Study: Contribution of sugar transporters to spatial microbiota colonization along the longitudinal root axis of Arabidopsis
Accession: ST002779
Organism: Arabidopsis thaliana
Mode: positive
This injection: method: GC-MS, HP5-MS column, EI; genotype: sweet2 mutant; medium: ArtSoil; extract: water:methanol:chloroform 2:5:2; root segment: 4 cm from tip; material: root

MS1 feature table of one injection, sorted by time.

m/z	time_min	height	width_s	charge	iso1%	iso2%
89.0	15.33	2.0e3	3	-	-	-
332.1	15.33	1.9e3	2	-	-	-
435.2	15.33	1.7e3	2	1	42	29
345.1	15.33	1.7e3	2	-	-	-
170.0	15.33	1.6e3	1	-	-	-
233.0	15.33	1.2e3	2	-	-	-
320.1	15.33	1.2e3	2	-	-	-
189.0	15.34	6.9e3	2	-	-	-
305.1	15.34	3.4e3	2	-	-	-
243.1	15.34	3.1e3	2	-	-	-
143.0	15.34	3.0e3	2	-	-	-
190.1	15.34	2.6e3	2	-	-	-
291.1	15.34	2.2e3	2	-	-	-
220.0	15.34	1.5e3	2	-	-	-
229.1	15.34	1.4e3	2	-	-	-
306.1	15.34	1.4e3	2	-	-	-
331.1	15.34	1.3e3	2	-	-	-
244.0	15.34	1.2e3	2	-	-	-
171.0	15.34	1.2e3	2	-	-	-
245.0	15.34	1.2e3	2	-	-	-
291.1	15.39	2.5e3	2	-	-	-
247.1	15.39	1.4e3	2	-	-	-
305.1	15.43	1.3e3	3	-	-	-
217.1	15.43	5.5e3	2	-	-	-
218.0	15.43	2.2e3	3	-	-	-
203.0	15.43	2.0e3	2	-	-	-
263.1	15.43	1.9e3	2	-	-	-
193.0	15.43	1.6e3	3	-	-	-
173.0	15.43	1.2e3	2	-	-	-
187.0	15.43	1.1e3	2	-	-	-
333.1	15.44	3.1e3	2	1	27	17
348.1	15.44	2.6e3	2	-	-	-
235.0	15.44	1.5e3	2	-	-	-
189.0	15.44	1.5e3	3	-	-	-
219.0	15.44	1.3e3	2	-	-	-
237.1	15.44	5.9e3	2	1	20	11
175.1	15.44	3.2e3	2	-	-	-
161.0	15.44	2.0e3	2	-	-	-
423.2	15.44	2.0e3	2	-	-	-
382.2	15.44	1.8e3	2	-	-	-
